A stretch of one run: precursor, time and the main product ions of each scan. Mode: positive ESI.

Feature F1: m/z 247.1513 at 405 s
strong (>30%): 124.0603 148.0628
medium (5-30%): 165.0932 154.0507 120.0551 125.0636
weak (<5%): 189.0933 107.0297 83.0305

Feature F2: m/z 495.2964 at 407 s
strong (>30%): 495.2942
medium (5-30%): 493.2321
weak (<5%): 437.1871

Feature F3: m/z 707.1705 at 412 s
strong (>30%): 707.1702
medium (5-30%): 357.0571
weak (<5%): 355.0641 356.0604 537.4845 361.0131 311.2907 286.9974 301.0512 358.0597

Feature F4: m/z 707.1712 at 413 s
strong (>30%): 707.1707
medium (5-30%): 357.0582
weak (<5%): 355.0603 299.0528 356.0638 361.0195 223.0465 301.0473 360.0203 359.0200

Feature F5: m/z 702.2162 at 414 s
strong (>30%): 355.0612 299.0504 356.0616 359.0194 223.0469
medium (5-30%): 284.9967 357.0588 225.0247 429.0866 300.0486

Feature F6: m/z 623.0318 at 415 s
strong (>30%): 623.0314 540.0037 477.9849 558.0152
medium (5-30%): 393.9640 455.9836 475.9902 413.9708 415.9660 331.9449

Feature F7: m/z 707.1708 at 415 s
strong (>30%): 707.1700
medium (5-30%): 357.0606
weak (<5%): 355.0628 537.4868 223.0472 356.0657 300.0505 299.0473 361.0171 286.9980

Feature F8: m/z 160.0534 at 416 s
strong (>30%): 130.0393 160.0533
medium (5-30%): 117.0310 115.0276 132.0541 143.0495 131.0438 144.0522 120.0266

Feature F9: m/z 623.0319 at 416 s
strong (>30%): 540.0034 623.0322 477.9859 558.0141
medium (5-30%): 393.9632 475.9901 455.9832 413.9706 331.9441 415.9662

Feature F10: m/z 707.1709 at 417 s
strong (>30%): 707.1689
medium (5-30%): 537.4816
weak (<5%): 356.0651 357.0558 551.3319 607.3925 299.0507 225.0304 355.0652 223.0443

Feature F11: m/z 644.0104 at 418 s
strong (>30%): 283.2521
medium (5-30%): 311.2827 284.2533 255.2199 640.5896 312.2872 256.2185 535.3403 641.5898 534.3378

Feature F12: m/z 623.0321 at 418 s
strong (>30%): 540.0041 623.0320 477.9856 558.0162
medium (5-30%): 475.9901 393.9640 455.9834 415.9677 331.9440 413.9699

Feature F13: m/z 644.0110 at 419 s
strong (>30%): 283.2524 311.2827
medium (5-30%): 255.2190 284.2529 312.2867 640.5908 641.5918 534.3343 256.2188
weak (<5%): 179.0450

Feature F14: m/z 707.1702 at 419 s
strong (>30%): 707.1693
medium (5-30%): 607.3850 495.2645 551.3261 537.4835 496.2711 663.4584 664.4759 552.3303 646.4604

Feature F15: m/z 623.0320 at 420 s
strong (>30%): 540.0033 623.0311 477.9856 558.0146
medium (5-30%): 475.9905 393.9641 455.9829 413.9704 331.9445 415.9658

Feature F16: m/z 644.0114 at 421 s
strong (>30%): 283.2501
medium (5-30%): 311.2845 255.2176 284.2547 640.5827 312.2892 644.0026
weak (<5%): 256.2232 107.9383 123.0153

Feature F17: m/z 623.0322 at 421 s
strong (>30%): 540.0041 623.0318 477.9854 558.0157
medium (5-30%): 393.9643 475.9894 455.9826 415.9668 413.9710 331.9442

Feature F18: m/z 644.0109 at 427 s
strong (>30%): 283.2511 311.2821 255.2178 284.2558
medium (5-30%): 640.5889 256.2201 312.2893 640.4432 641.5911 359.0168

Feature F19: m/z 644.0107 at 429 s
strong (>30%): 283.2515 255.2173 284.2530
medium (5-30%): 311.2854 312.2876 640.9447 256.2189 641.5844 640.5969 523.4672

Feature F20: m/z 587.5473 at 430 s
strong (>30%): 587.5485
medium (5-30%): 558.0148 437.1882
weak (<5%): 584.8237 584.5759 475.9982 585.4392 584.2907 438.1972

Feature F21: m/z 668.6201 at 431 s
strong (>30%): 283.2510 311.2831
medium (5-30%): 284.2538 497.2694 312.2855 668.6190 496.2631 553.3366 609.3966 440.2021

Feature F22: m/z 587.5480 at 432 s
strong (>30%): 587.5477
medium (5-30%): 558.0132 437.1913
weak (<5%): 585.4789 586.0374 123.0152 438.1971 233.1370 559.0110

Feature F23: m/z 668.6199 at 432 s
strong (>30%): 283.2508 311.2832 668.6192
medium (5-30%): 497.2709 312.2860 284.2541 496.2678 553.3349 552.3282 609.3993

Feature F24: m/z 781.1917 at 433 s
strong (>30%): 781.1887
medium (5-30%): 355.0628 357.0567 299.0497 223.0474 356.0602
weak (<5%): 301.0487 371.0940 124.0591 360.0168

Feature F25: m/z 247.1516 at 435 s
strong (>30%): 124.0601
medium (5-30%): 148.0630 165.0915 154.0507 107.0314 125.0630
weak (<5%): 83.0280 120.0548

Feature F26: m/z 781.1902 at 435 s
strong (>30%): 781.1904
medium (5-30%): 355.0617 357.0584 356.0614 223.0477 299.0509
weak (<5%): 284.9949 301.0498 300.0500 371.0926

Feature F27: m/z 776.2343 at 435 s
strong (>30%): 355.0608 299.0503 359.0174 356.0617 223.0465
medium (5-30%): 371.0927 357.0580 284.9969 281.0386 300.0519

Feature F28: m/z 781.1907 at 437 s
strong (>30%): 781.1897
medium (5-30%): 355.0623 357.0592 356.0600 359.0184 299.0486
weak (<5%): 223.0467 300.0490 301.0483 361.0198

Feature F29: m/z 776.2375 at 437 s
strong (>30%): 355.0618 299.0507 359.0212 223.0469 356.0615 371.0926
medium (5-30%): 284.9964 357.0611 429.0821 300.0491

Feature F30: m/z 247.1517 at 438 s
strong (>30%): 124.0605
medium (5-30%): 148.0630 107.0320 165.0923 154.0522
weak (<5%): 120.0517 125.0634 103.0269 98.0300

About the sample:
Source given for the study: Skin microbe isolates
Mass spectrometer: impact HD
Study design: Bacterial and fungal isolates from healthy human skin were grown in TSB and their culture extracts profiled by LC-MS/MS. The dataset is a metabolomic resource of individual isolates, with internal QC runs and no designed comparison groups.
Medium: TSB
Extract: SPE HLB, 100% MeOH elution
Setting: human skin isolate
Material: culture extract of skin isolate
Data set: Human Skin Microbiome Isolates
